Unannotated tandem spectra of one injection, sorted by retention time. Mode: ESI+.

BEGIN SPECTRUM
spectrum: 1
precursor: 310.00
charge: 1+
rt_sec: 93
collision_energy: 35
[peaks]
281.97 100
246.08 60
267.93 56
244.08 28
204.07 24
202.07 8
247.14 8
177.06 7
245.22 5
209.11 5
208.21 3
240.03 3
175.07 3
211.21 2
END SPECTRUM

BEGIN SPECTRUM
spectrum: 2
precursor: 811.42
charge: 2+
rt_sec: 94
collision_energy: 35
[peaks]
736.70 100
680.33 66
737.45 42
1165.50 19
788.33 19
722.76 14
666.23 12
1164.50 11
793.55 10
1222.53 8
1066.57 7
723.48 7
1166.44 6
789.08 6
END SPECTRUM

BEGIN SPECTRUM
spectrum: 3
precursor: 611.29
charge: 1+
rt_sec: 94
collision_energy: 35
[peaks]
450.17 100
399.28 84
449.23 78
398.22 68
579.27 42
397.21 34
448.15 24
195.08 14
367.28 12
438.23 11
196.10 10
578.53 10
437.14 10
366.18 9
END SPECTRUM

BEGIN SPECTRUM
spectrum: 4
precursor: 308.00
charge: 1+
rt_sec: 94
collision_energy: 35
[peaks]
279.98 100
244.04 87
265.97 49
202.01 27
245.06 12
209.20 9
175.13 9
208.12 7
238.12 4
180.17 3
223.06 3
216.19 2
END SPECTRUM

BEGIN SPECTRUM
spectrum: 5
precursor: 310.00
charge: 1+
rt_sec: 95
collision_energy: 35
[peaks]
282.08 100
246.04 61
267.98 48
244.02 30
203.99 20
202.07 11
247.13 9
177.13 6
209.17 5
244.99 4
208.15 4
210.07 4
218.10 3
224.84 3
END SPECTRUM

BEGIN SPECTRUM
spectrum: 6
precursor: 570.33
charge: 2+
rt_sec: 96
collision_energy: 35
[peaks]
541.49 100
539.65 7
561.27 6
505.76 6
483.00 5
561.97 5
492.07 4
449.10 3
506.43 3
548.48 3
408.54 2
440.20 2
872.37 1
729.29 1
END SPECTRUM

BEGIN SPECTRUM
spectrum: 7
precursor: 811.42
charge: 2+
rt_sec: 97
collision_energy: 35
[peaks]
736.72 100
680.22 68
737.42 49
681.03 24
788.28 18
722.78 18
1165.50 17
666.24 17
793.58 12
789.10 10
1066.37 9
1222.55 9
1164.54 9
728.40 6
END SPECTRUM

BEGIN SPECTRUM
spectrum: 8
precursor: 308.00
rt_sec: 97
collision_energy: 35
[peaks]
280.01 100
244.09 95
265.98 51
202.13 32
245.12 13
209.10 9
175.14 8
208.07 6
180.15 5
237.97 4
223.02 2
216.18 2
END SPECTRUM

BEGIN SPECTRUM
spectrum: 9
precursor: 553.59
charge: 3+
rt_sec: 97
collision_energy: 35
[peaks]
690.97 100
690.20 91
541.82 60
533.54 59
631.83 56
676.40 51
733.00 50
575.38 49
701.56 48
632.47 44
457.04 30
547.40 29
681.68 28
746.85 25
END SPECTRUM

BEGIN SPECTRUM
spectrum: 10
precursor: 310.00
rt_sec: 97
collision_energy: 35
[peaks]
282.00 100
246.05 59
267.90 48
244.09 24
204.05 16
247.17 10
202.02 9
177.18 7
208.10 6
209.17 5
245.01 4
210.18 3
175.03 3
225.07 3
END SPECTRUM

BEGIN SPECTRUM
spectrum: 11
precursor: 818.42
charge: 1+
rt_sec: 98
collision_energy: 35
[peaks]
786.55 100
736.42 81
777.93 65
680.03 63
665.99 23
744.61 17
801.03 15
722.93 11
687.95 10
722.26 10
808.48 8
472.16 6
801.87 6
571.22 6
END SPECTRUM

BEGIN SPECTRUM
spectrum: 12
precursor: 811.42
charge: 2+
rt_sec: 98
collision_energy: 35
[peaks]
736.64 100
680.60 34
679.92 28
788.23 18
737.41 17
666.11 12
1165.52 12
1164.49 12
723.00 10
793.23 7
1222.51 6
1065.48 6
1221.49 5
727.78 5
END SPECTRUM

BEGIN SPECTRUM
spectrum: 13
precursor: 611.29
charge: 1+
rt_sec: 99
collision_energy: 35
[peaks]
450.18 100
399.33 83
398.22 70
449.23 69
579.22 45
397.23 31
448.20 20
438.26 13
367.22 11
370.25 10
195.29 10
437.06 9
196.19 8
237.16 7
END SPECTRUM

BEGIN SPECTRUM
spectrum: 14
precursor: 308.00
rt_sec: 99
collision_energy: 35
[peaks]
280.08 100
244.05 86
265.92 46
202.08 25
245.11 12
209.08 9
175.13 7
208.08 6
238.09 4
180.20 3
223.04 2
216.09 2
END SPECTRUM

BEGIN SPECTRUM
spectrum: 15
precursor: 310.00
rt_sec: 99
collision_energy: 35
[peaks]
282.01 100
246.07 59
267.98 50
244.06 26
204.12 16
245.23 9
202.09 9
247.15 8
209.23 6
208.15 5
177.01 5
210.21 3
174.97 3
240.05 3
END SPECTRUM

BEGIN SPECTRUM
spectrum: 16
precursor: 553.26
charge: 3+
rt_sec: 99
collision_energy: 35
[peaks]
690.52 100
676.49 37
541.91 32
632.03 30
575.46 29
533.71 21
701.71 20
457.03 18
681.62 18
732.92 15
481.52 15
519.57 14
621.80 13
668.69 13
END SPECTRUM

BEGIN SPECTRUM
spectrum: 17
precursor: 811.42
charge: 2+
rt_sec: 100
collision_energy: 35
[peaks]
736.71 100
680.47 47
737.44 26
788.50 21
679.73 20
666.15 18
1165.55 15
1164.53 12
723.03 10
793.66 10
1222.54 6
1066.41 5
1166.51 5
1221.52 5
END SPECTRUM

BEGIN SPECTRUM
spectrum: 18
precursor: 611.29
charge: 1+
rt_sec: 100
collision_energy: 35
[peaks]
450.25 100
399.20 75
398.21 69
449.22 63
579.24 41
397.20 37
448.31 26
195.12 18
438.20 11
437.15 11
578.39 9
366.17 9
369.22 9
196.12 7
END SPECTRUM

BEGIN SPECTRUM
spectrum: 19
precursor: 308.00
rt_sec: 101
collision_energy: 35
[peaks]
280.03 100
244.06 88
265.97 52
202.04 32
245.15 14
209.14 10
175.12 9
208.17 6
180.09 4
238.07 4
216.11 3
223.00 2
106.26 1
END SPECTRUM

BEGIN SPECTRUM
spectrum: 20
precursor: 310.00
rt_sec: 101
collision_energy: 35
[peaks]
282.07 100
246.07 54
267.91 48
244.09 27
204.10 18
202.13 8
247.13 7
245.20 6
176.95 5
209.17 5
208.16 5
240.01 3
211.32 3
175.13 2
END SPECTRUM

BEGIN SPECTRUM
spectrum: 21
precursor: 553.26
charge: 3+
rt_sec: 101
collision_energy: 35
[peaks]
690.42 100
575.47 45
632.49 42
631.76 32
621.89 28
425.99 27
533.42 25
733.01 24
528.08 23
681.60 21
676.23 21
701.39 20
457.20 19
481.18 18
END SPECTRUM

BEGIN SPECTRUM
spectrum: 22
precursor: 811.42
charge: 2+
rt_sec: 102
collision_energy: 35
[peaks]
736.77 100
680.58 41
737.46 26
679.95 21
788.46 20
666.27 19
1165.53 17
722.67 11
1164.65 9
1066.40 8
1222.51 7
794.03 7
728.13 6
793.24 5
END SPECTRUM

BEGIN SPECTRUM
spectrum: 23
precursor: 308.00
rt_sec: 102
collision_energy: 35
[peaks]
280.10 100
244.06 84
265.96 54
202.04 27
245.08 11
209.17 10
175.10 9
208.19 7
216.06 3
238.08 3
180.21 2
223.13 2
END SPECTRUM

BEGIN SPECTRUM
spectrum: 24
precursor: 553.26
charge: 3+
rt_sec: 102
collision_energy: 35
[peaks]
541.72 100
691.06 96
690.26 77
575.62 56
533.88 50
622.02 46
631.72 45
732.78 45
481.13 45
632.43 43
489.49 40
425.85 36
667.92 27
532.92 26
END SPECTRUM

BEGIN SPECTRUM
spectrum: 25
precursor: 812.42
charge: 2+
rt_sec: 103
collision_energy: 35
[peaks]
737.79 100
681.09 42
736.76 25
789.43 19
723.77 13
794.66 12
1166.62 11
680.13 10
1167.52 9
1165.61 7
666.57 7
681.96 7
667.47 6
728.68 6
END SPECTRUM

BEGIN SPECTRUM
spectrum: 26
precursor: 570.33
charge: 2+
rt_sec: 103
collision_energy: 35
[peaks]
541.48 100
561.50 12
505.94 8
482.98 6
539.27 5
491.98 5
539.90 4
408.39 3
548.30 2
440.04 1
449.17 1
872.35 1
END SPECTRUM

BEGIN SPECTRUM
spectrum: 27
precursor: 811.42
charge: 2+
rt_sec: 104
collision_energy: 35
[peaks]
736.73 100
680.15 48
737.45 33
788.44 21
1165.50 18
680.97 16
722.77 16
666.46 14
1164.46 11
793.78 9
1222.58 8
1066.46 7
1166.51 5
665.78 5
END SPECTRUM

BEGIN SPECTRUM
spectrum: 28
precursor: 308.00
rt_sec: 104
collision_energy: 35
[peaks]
280.09 100
244.07 89
266.04 47
201.99 27
245.08 11
209.11 10
175.09 8
208.20 7
180.19 3
223.01 3
238.11 3
216.22 1
106.20 1
END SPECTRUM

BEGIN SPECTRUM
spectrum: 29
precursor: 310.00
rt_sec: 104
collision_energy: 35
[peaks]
281.98 100
246.01 63
267.96 51
244.11 29
204.02 18
202.09 7
247.11 7
209.19 6
177.18 6
175.07 4
208.11 4
210.32 3
211.21 3
240.08 3
END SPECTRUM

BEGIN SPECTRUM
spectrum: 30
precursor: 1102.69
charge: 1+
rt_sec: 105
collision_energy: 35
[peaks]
666.31 100
665.24 71
1084.62 46
648.30 28
485.21 26
647.37 22
1044.46 20
486.12 16
608.32 11
892.35 11
607.27 9
971.28 8
632.87 8
504.10 8
END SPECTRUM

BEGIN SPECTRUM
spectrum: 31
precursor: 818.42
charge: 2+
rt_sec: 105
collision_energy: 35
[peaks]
786.56 100
736.45 77
1164.45 46
680.05 45
778.16 41
666.06 19
744.12 18
1065.48 17
1221.54 16
722.60 14
1165.59 14
994.42 12
777.52 11
801.55 11
END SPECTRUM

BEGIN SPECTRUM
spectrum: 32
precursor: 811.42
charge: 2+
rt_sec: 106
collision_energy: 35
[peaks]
736.72 100
680.43 50
737.48 35
666.34 14
1165.45 14
723.08 13
788.52 12
1066.43 7
1222.48 7
794.12 7
1164.48 7
679.76 6
1065.62 6
727.82 5
END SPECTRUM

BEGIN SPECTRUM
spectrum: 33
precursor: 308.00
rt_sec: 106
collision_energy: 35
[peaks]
280.09 100
244.05 87
265.94 52
202.08 27
245.15 13
209.19 9
175.09 6
208.16 5
180.20 4
238.03 2
216.13 2
223.02 2
195.06 1
239.96 1
END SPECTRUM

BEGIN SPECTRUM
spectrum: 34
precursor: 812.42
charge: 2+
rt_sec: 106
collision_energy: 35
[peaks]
737.81 100
680.57 33
681.31 31
736.75 29
789.29 18
794.65 15
723.87 12
1167.55 10
667.51 10
1165.65 9
1166.55 9
666.72 7
729.08 7
722.94 7
END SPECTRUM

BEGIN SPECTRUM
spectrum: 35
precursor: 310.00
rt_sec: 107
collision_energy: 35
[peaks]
281.98 100
246.07 58
268.00 52
244.08 28
204.01 17
202.07 10
247.05 8
177.09 7
245.20 6
209.07 6
208.10 4
240.09 4
211.14 3
175.14 3
END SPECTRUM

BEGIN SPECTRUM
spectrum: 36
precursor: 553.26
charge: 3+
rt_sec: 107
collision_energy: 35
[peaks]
690.43 100
631.98 74
575.72 40
621.82 37
676.51 36
747.03 29
529.45 28
533.89 27
701.34 25
541.45 25
532.11 21
456.88 20
733.07 19
451.20 18
END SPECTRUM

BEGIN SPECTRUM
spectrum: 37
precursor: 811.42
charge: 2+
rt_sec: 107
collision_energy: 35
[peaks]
737.04 100
680.51 64
736.43 32
788.48 27
1165.52 22
666.19 18
722.72 12
679.73 11
723.41 7
1066.54 7
728.09 7
1222.57 7
793.38 7
794.18 7
END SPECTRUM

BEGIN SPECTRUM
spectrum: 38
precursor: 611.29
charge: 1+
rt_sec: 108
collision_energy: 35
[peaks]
450.21 100
399.19 96
449.38 89
398.19 63
579.22 52
397.22 35
438.25 23
196.16 15
448.32 14
195.09 14
370.23 13
367.15 12
437.23 12
366.20 10
END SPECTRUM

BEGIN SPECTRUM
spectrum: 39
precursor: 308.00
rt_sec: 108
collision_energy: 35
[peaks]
280.05 100
244.10 81
265.96 41
201.96 26
245.15 10
175.11 9
209.16 8
208.10 8
216.20 3
238.00 3
222.97 2
180.26 2
END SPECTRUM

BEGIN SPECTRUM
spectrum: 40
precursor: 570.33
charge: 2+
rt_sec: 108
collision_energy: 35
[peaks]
541.52 100
561.52 13
539.57 8
505.97 7
491.90 4
482.78 3
483.39 3
408.35 3
548.48 2
448.97 1
872.47 1
527.51 1
457.93 1
440.96 1
END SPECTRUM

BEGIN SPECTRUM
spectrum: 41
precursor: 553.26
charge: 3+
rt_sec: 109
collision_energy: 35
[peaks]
690.31 100
631.96 90
691.05 87
575.41 72
541.79 66
676.48 60
733.13 45
701.48 39
425.96 36
681.55 32
621.63 30
538.31 27
460.63 26
533.46 26
END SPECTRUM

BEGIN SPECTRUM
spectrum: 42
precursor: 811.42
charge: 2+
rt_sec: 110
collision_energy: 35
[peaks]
736.60 100
680.10 54
788.16 19
1164.57 16
737.42 15
666.17 14
723.01 11
1165.55 11
680.94 9
793.16 7
1221.53 6
1065.47 6
794.00 6
722.33 6
END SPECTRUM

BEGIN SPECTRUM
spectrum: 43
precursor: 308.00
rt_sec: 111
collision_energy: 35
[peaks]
279.97 100
244.06 97
266.05 51
202.00 32
245.05 13
208.10 10
209.17 7
175.05 7
180.23 3
223.18 2
216.08 2
238.03 2
END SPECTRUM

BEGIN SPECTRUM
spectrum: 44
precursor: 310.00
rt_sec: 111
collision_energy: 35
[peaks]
282.03 100
246.07 62
267.96 54
244.07 30
204.09 19
247.03 11
202.09 9
177.01 7
209.19 7
245.24 7
180.10 5
240.16 4
175.11 3
208.26 3
END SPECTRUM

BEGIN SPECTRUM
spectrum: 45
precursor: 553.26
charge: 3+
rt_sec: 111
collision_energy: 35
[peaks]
690.56 100
575.52 48
681.58 47
468.26 44
631.77 44
701.46 37
676.42 35
538.20 31
542.04 30
460.64 29
426.09 28
529.44 27
621.96 27
583.34 27
END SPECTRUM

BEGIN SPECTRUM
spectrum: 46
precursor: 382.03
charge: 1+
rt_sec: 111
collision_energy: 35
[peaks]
313.87 100
END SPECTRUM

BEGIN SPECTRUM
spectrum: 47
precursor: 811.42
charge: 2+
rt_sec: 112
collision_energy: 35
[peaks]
736.93 100
680.24 40
666.47 16
1165.52 15
788.27 12
680.90 10
722.76 10
793.60 6
727.92 6
1066.45 6
1164.52 6
788.97 6
1222.54 6
723.46 5
END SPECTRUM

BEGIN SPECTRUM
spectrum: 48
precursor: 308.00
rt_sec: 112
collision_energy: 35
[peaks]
280.00 100
244.10 88
265.96 52
202.02 28
245.19 13
209.22 10
175.17 9
208.13 9
180.26 4
223.10 3
238.05 2
216.05 2
106.20 1
END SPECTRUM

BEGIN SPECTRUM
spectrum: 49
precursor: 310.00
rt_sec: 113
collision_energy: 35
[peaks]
281.98 100
246.08 59
268.01 52
244.05 30
203.97 21
202.02 11
245.12 9
247.08 9
281.28 8
209.09 6
177.10 5
208.06 4
175.07 3
240.04 3
END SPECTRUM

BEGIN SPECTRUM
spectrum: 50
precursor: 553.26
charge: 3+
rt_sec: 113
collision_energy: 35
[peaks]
690.16 100
690.98 96
632.01 72
676.55 61
575.45 61
621.98 42
541.61 40
701.51 34
538.43 31
504.47 28
733.21 28
542.26 25
547.36 24
425.65 22
END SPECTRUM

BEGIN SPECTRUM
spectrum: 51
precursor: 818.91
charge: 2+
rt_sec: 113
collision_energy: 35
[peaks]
787.03 100
778.04 99
786.33 89
679.99 85
736.22 81
737.03 69
1164.49 67
1165.52 39
666.16 33
801.00 33
1065.44 29
722.45 24
1221.54 23
744.54 23
END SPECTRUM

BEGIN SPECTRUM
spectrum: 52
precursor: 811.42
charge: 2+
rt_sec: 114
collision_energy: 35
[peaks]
736.72 100
680.28 64
737.47 31
788.49 25
1165.54 21
723.08 16
666.47 13
1164.57 10
681.00 9
1066.44 8
793.62 7
1222.62 6
1221.98 6
727.74 5
END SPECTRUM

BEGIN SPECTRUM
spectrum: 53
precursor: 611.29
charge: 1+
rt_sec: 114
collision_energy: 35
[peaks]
450.21 100
399.20 91
449.22 81
398.21 61
397.27 44
579.31 41
448.15 24
438.25 16
195.18 15
196.23 12
366.21 11
367.22 11
437.12 10
370.23 10
END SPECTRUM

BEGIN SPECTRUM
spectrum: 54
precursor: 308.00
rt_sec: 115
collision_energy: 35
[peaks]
280.06 100
244.04 89
265.93 51
202.08 25
245.03 16
209.13 10
175.07 9
208.09 9
180.17 4
216.12 3
238.13 3
223.05 2
END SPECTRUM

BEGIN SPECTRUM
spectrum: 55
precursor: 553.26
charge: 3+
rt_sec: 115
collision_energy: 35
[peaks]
690.37 100
632.10 100
575.44 92
541.57 50
632.87 47
426.30 45
489.46 41
747.47 40
533.33 38
733.44 34
702.79 32
490.65 30
475.11 29
504.79 29
END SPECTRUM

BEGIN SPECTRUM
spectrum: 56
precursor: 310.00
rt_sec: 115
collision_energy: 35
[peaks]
282.06 100
246.10 57
267.94 51
244.10 28
204.04 21
202.09 9
247.05 8
209.13 8
245.36 7
208.15 7
177.15 6
211.15 4
175.04 4
240.00 3
END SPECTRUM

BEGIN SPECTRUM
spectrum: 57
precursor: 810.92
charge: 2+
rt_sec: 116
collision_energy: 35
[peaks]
736.54 100
680.01 54
788.03 18
1164.59 17
793.24 12
722.55 11
665.76 11
737.38 11
1165.64 10
666.44 9
727.63 9
1065.42 8
680.91 6
1221.63 5
END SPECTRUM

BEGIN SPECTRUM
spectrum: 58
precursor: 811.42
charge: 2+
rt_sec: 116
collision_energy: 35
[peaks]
736.63 100
680.12 53
737.44 21
788.14 18
722.67 14
1165.50 12
1164.51 12
666.53 11
680.99 10
793.54 9
1065.43 6
1221.57 5
665.80 5
727.67 5
END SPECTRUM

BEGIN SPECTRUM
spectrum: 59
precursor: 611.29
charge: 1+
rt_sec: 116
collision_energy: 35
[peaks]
450.21 100
449.24 83
399.33 79
398.24 62
579.35 36
397.20 32
448.23 17
195.16 15
438.17 13
366.15 9
367.29 9
437.25 8
370.24 8
369.32 8
END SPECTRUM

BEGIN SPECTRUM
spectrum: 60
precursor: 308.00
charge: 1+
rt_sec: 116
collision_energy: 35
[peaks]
280.00 100
244.09 94
266.03 56
202.08 29
245.15 13
209.16 9
175.09 8
208.13 8
180.14 3
216.13 3
238.05 3
223.04 2
END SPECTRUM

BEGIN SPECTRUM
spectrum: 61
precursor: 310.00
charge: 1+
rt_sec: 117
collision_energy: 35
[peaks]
282.01 100
246.06 55
267.91 54
244.10 31
204.17 15
201.99 10
247.18 7
208.04 7
245.25 6
177.11 6
209.18 5
240.00 3
175.14 3
210.12 2
END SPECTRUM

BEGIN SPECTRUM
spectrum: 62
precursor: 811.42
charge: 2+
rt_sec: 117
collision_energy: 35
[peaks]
736.60 100
680.08 54
1164.49 14
722.60 14
737.41 13
788.54 12
1165.49 11
666.50 10
787.78 9
665.77 8
1065.42 8
793.14 7
680.93 7
1221.55 6
END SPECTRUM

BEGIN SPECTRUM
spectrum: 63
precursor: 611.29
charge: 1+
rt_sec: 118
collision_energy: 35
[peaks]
450.17 100
399.25 86
449.22 70
398.24 66
579.22 42
397.26 35
448.27 19
438.22 16
195.19 15
366.26 10
437.13 9
367.22 9
196.21 8
370.20 8
END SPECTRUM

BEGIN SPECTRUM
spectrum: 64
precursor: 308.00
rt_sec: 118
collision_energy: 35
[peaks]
280.01 100
244.08 83
265.94 52
202.01 29
245.17 17
209.12 9
208.11 8
175.13 8
216.06 3
180.18 3
238.01 2
223.04 2
106.21 1
END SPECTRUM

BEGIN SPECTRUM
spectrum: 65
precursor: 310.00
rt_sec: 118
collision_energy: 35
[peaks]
281.96 100
246.10 54
268.05 50
244.03 30
204.07 18
202.00 9
247.08 8
245.21 7
208.16 5
177.17 5
209.12 4
175.06 3
211.15 3
210.27 2
END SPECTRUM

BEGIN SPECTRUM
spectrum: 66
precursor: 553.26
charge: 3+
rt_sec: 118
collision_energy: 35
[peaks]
691.08 100
690.30 92
631.90 78
676.58 56
622.40 42
575.68 38
621.54 33
457.07 32
632.89 28
425.81 26
460.48 26
682.16 25
541.56 24
547.48 23
END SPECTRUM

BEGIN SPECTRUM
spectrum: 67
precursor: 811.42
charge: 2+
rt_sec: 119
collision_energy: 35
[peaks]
736.77 100
680.18 45
1165.55 26
737.39 24
788.32 19
722.95 19
680.96 17
666.24 14
727.95 13
793.86 12
1164.66 10
1222.53 9
1066.34 7
802.12 7
END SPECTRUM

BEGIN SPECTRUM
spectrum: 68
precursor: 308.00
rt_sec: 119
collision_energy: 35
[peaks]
280.06 100
244.03 92
266.01 49
202.06 32
245.11 12
175.10 9
209.15 9
208.14 8
180.14 3
237.93 3
216.17 2
223.02 1
106.30 1
END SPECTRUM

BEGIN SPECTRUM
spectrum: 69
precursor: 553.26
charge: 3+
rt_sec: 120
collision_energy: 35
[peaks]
690.52 100
541.87 32
575.51 32
631.76 30
701.65 29
632.54 27
621.82 24
733.08 24
425.94 23
481.16 18
533.41 18
676.84 17
529.36 16
681.61 15
END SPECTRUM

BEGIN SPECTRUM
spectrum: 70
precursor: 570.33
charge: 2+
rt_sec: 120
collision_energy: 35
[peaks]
541.52 100
561.51 13
505.77 5
539.22 5
491.76 3
506.38 3
449.04 3
482.81 3
548.34 2
483.43 2
540.00 2
408.23 2
872.52 1
492.40 1
END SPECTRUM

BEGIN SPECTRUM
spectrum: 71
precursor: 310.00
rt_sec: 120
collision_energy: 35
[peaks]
281.98 100
268.03 54
246.04 54
244.08 25
204.10 16
202.07 9
247.09 8
177.10 8
245.22 8
209.19 7
208.18 5
210.12 3
175.09 3
240.03 3
END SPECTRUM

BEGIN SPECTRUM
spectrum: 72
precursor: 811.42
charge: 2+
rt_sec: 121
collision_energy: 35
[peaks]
736.71 100
680.47 43
737.46 28
788.27 18
679.81 15
1165.53 14
1164.62 12
722.72 12
666.25 11
788.94 8
727.99 8
1222.56 7
794.05 7
1166.56 5
END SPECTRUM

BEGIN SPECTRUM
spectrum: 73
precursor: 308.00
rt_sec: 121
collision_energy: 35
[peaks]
279.98 100
244.07 89
265.94 48
202.05 27
245.13 12
209.21 11
175.16 8
208.10 7
237.99 3
180.02 3
216.05 3
106.21 2
223.01 2
END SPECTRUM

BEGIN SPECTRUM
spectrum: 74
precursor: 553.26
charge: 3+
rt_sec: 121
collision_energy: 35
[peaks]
690.44 100
631.70 49
676.67 37
457.03 31
575.45 28
541.58 26
632.32 23
701.37 22
622.17 21
733.81 21
425.81 19
630.40 18
732.89 17
747.08 16
END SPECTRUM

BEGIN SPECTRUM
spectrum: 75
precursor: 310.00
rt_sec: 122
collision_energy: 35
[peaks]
282.01 100
246.06 49
267.92 47
244.07 30
204.01 20
202.01 10
247.16 10
245.18 7
177.00 6
209.10 6
208.11 4
240.02 3
210.21 3
211.17 3
END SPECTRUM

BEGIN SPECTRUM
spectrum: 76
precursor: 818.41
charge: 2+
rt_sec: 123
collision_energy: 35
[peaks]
786.54 100
736.52 73
679.98 67
1164.49 41
777.73 39
1165.54 21
801.04 21
1065.52 20
1221.53 18
666.02 17
778.37 16
744.15 15
472.22 11
687.78 11
END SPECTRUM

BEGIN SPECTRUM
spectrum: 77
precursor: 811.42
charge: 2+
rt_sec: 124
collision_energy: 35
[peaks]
736.61 100
680.11 49
788.12 17
1164.47 15
737.41 15
722.66 13
1165.48 11
666.50 10
680.95 9
793.58 9
665.83 7
1065.43 7
1221.56 6
1222.57 5
END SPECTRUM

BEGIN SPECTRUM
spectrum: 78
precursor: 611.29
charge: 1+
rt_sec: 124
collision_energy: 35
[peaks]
450.18 100
399.24 86
398.19 70
449.16 66
579.07 46
397.21 36
448.15 20
195.11 13
367.22 11
438.17 11
366.28 9
196.17 9
370.25 9
236.12 7
END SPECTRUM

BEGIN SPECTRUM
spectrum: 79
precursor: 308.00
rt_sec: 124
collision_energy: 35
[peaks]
279.98 100
244.10 97
265.95 49
202.07 27
245.14 12
175.01 10
209.19 9
208.05 5
180.15 3
223.09 3
238.03 2
216.17 2
167.16 1
END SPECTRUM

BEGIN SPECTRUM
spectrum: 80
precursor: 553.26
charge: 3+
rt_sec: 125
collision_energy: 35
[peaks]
690.20 100
690.94 86
632.05 52
575.44 51
676.43 45
456.97 42
701.64 41
621.94 38
542.12 33
733.06 30
538.45 30
682.01 28
527.75 28
529.37 24
END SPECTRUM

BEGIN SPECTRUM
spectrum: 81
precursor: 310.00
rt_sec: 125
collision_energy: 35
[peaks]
282.09 100
246.03 56
267.98 48
244.07 27
204.08 17
202.11 10
247.11 8
177.11 6
209.20 5
208.12 4
245.03 4
175.05 3
211.27 2
210.14 2
END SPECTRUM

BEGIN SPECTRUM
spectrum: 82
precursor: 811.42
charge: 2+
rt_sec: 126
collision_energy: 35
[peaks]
736.76 100
680.23 64
737.49 34
788.41 26
1165.52 21
681.08 18
722.92 17
666.45 15
1164.50 10
793.49 10
1066.47 9
1222.65 8
728.42 6
1166.59 5
END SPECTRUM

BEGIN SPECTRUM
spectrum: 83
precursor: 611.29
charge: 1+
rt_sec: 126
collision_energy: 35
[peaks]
450.16 100
399.20 93
449.20 76
398.20 67
579.17 41
397.19 39
448.17 22
195.19 15
196.12 10
367.16 10
438.12 10
366.27 9
578.32 8
369.21 8
END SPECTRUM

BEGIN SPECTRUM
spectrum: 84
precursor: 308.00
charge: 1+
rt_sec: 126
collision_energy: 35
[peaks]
279.99 100
244.06 86
265.95 45
202.02 31
245.06 12
209.20 9
175.01 8
208.16 7
180.08 4
238.03 3
223.07 2
216.09 2
106.28 1
END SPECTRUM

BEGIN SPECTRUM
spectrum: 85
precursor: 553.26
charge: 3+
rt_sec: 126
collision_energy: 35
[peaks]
690.51 100
631.97 54
575.40 29
541.74 26
425.85 24
701.55 22
677.05 21
676.28 21
533.43 19
733.13 18
622.04 18
538.38 17
457.09 15
747.04 15
END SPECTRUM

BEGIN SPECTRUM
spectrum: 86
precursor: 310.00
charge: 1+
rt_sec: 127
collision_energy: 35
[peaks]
282.04 100
246.06 57
267.94 45
244.09 28
204.10 19
202.11 9
247.13 7
177.07 6
245.02 6
209.16 5
208.24 4
211.20 3
210.16 3
240.05 3
END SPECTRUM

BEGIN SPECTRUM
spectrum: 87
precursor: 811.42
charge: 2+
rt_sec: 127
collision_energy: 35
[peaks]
736.77 100
680.34 67
737.54 31
788.43 25
1165.55 14
1222.62 11
722.76 11
666.16 10
1164.64 10
666.84 9
794.11 9
793.28 7
1066.53 7
1166.52 7
END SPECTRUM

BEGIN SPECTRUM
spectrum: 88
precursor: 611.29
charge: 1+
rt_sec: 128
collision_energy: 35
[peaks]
450.10 100
399.25 80
398.19 63
449.16 61
579.22 43
397.14 35
448.23 19
367.20 14
437.16 13
195.13 13
438.28 11
366.21 10
196.23 9
436.21 9
END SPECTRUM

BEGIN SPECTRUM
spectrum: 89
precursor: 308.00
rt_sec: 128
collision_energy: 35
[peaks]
280.02 100
244.04 82
265.89 47
202.05 26
245.11 12
209.18 9
175.08 9
208.08 8
180.12 3
238.03 3
216.06 2
223.01 2
106.24 1
END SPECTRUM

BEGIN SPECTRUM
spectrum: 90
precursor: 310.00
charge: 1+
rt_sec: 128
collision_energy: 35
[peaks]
282.02 100
246.03 52
268.03 48
244.07 28
204.03 18
202.13 9
247.13 8
245.18 7
176.93 6
208.05 5
209.18 5
239.89 3
175.11 2
211.11 2
END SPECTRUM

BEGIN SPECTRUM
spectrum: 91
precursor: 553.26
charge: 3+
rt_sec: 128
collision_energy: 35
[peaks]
690.49 100
632.14 65
541.90 45
676.64 36
575.39 28
457.04 23
733.01 22
425.78 21
691.33 19
533.58 18
747.08 17
490.00 16
621.85 15
677.60 15
END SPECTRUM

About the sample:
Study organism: Spinacia oleracea
Acquired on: LTQ-FT (Thermo Fisher Scientific)
This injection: organism: Spinacia oleracea; cultivar: Kanaji; tissue: leaf
Project: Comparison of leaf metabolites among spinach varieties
